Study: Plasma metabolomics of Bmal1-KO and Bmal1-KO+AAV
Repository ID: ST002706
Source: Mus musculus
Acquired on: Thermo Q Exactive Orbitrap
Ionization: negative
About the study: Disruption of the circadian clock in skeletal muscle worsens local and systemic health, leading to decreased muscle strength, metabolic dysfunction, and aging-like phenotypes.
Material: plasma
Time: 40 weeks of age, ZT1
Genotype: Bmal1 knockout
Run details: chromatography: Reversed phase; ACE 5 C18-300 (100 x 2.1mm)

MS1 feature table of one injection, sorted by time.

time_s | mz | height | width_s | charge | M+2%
375 | 113.024 | 3.0e5 | 8 | - | -
375 | 104.954 | 2.3e5 | 1 | - | -
375 | 257.078 | 2.9e5 | 2 | 1 | -
375 | 162.023 | 1.7e5 | 4 | - | -
375 | 299.068 | 1.6e5 | 3 | - | -
375 | 422.157 | 1.5e5 | 2 | 1 | -
375 | 181.036 | 1.3e5 | 2 | - | -
375 | 295.103 | 1.3e5 | 2 | - | -
375 | 254.114 | 1.3e5 | 2 | - | -
376 | 103.003 | 1.0e5 | 50 | - | -
376 | 203.002 | 6.9e5 | 3 | 1 | 5
376 | 352.135 | 4.4e5 | 4 | 1 | -
376 | 127.040 | 2.5e5 | 3 | 1 | -
376 | 162.056 | 1.4e5 | 4 | - | -
376 | 570.212 | 1.1e5 | 4 | 1 | -
376 | 238.079 | 7.5e5 | 4 | - | -
376 | 180.066 | 4.8e5 | 3 | 1 | -
376 | 169.088 | 2.8e5 | 4 | - | -
376 | 329.150 | 1.9e5 | 3 | - | -
376 | 397.125 | 1.4e5 | 4 | - | -
376 | 470.078 | 1.0e5 | 4 | 1 | -
376 | 300.046 | 8.9e5 | 6 | 1 | -
376 | 217.029 | 7.3e5 | 2 | - | -
376 | 102.956 | 6.7e5 | 1 | - | -
376 | 222.030 | 6.3e5 | 5 | 1 | 33
376 | 117.019 | 5.0e5 | 4 | - | -
376 | 248.033 | 4.7e5 | 4 | - | -
376 | 225.062 | 3.9e5 | 1 | - | -
376 | 247.075 | 3.7e5 | 2 | 1 | -
376 | 214.072 | 2.9e5 | 3 | - | -
376 | 262.002 | 2.9e5 | 4 | 1 | -
376 | 343.994 | 2.7e5 | 1 | - | -
376 | 689.286 | 2.5e5 | 4 | 1 | -
376 | 100.004 | 2.5e5 | 75 | - | -
376 | 143.035 | 2.2e5 | 5 | - | -
376 | 119.035 | 2.1e5 | 3 | - | -
376 | 104.953 | 2.1e5 | 1 | - | -
376 | 196.061 | 1.9e5 | 3 | - | -
376 | 80.974 | 1.8e5 | 1 | - | -
376 | 278.051 | 1.7e5 | 6 | 1 | -
376 | 129.019 | 1.5e5 | 5 | - | -
376 | 164.289 | 1.2e5 | 2 | - | -
377 | 564.192 | 6.3e5 | 4 | 1 | -
377 | 712.219 | 3.8e5 | 3 | 1 | -
377 | 368.033 | 1.9e5 | 6 | - | -
377 | 429.074 | 1.7e5 | 4 | 1 | 8
377 | 210.077 | 1.5e5 | 4 | - | -
377 | 487.107 | 1.5e5 | 5 | 1 | -
377 | 163.851 | 1.4e5 | 2 | - | -
377 | 96.969 | 1.3e5 | 9 | - | -
377 | 206.996 | 7.8e5 | 3 | 1 | 5
377 | 294.029 | 4.9e5 | 6 | 1 | -
377 | 345.129 | 1.4e5 | 2 | 1 | -
377 | 464.203 | 1.1e5 | 3 | 1 | -
377 | 445.119 | 3.2e5 | 5 | 1 | -
377 | 357.152 | 2.3e5 | 4 | 1 | -
377 | 260.059 | 1.8e5 | 5 | 1 | -
377 | 419.120 | 5.0e5 | 4 | 1 | -
377 | 413.102 | 2.3e5 | 4 | - | -
377 | 236.092 | 1.9e5 | 3 | 1 | -
378 | 220.065 | 2.6e5 | 2 | 1 | -
378 | 72.992 | 1.5e5 | 73 | - | -
378 | 310.002 | 1.4e5 | 7 | - | -
378 | 249.049 | 2.0e5 | 6 | - | -
379 | 265.119 | 8.2e5 | 2 | 1 | 2
379 | 187.061 | 1.7e5 | 3 | 1 | -
379 | 159.066 | 1.6e5 | 5 | 1 | -
379 | 173.045 | 1.1e5 | 6 | - | -
379 | 333.106 | 1.1e5 | 2 | 1 | -
379 | 142.087 | 1.4e5 | 2 | 1 | -
379 | 169.098 | 1.3e5 | 3 | - | -
379 | 315.083 | 6.0e5 | 2 | 1 | 2
379 | 434.156 | 3.5e5 | 2 | 1 | 5
379 | 137.035 | 2.7e5 | 2 | 1 | -
379 | 269.077 | 2.5e5 | 2 | 1 | -
380 | 305.054 | 1.9e5 | 2 | 1 | 30
380 | 383.070 | 1.5e5 | 2 | 1 | -
380 | 466.171 | 5.2e5 | 3 | 1 | 6
380 | 215.032 | 2.9e5 | 1 | - | -
380 | 92.928 | 2.9e5 | 1 | - | -
380 | 94.925 | 2.0e5 | 1 | - | -
380 | 359.109 | 1.5e5 | 2 | 1 | -
381 | 344.040 | 2.0e5 | 2 | 1 | -
381 | 236.056 | 1.1e5 | 3 | - | -
381 | 161.082 | 1.0e5 | 4 | 1 | -
381 | 215.032 | 8.4e5 | 1 | 1 | 32
381 | 87.008 | 5.0e5 | 88 | - | -
381 | 343.994 | 2.1e5 | 1 | - | -
381 | 301.092 | 5.0e5 | 3 | 1 | 3
382 | 391.124 | 6.0e5 | 3 | 1 | 3
382 | 415.085 | 2.8e5 | 3 | 1 | 4
382 | 186.077 | 2.1e5 | 3 | 1 | -
382 | 229.046 | 2.8e5 | 3 | 1 | -
382 | 141.019 | 2.7e5 | 3 | 1 | -
383 | 215.033 | 5.4e5 | 1 | - | -
383 | 362.085 | 2.3e5 | 3 | 1 | -
383 | 408.091 | 1.6e5 | 3 | 1 | -
384 | 326.124 | 7.1e5 | 4 | 1 | 3
384 | 236.093 | 2.1e5 | 4 | 1 | -
384 | 92.927 | 1.4e5 | 1 | - | -
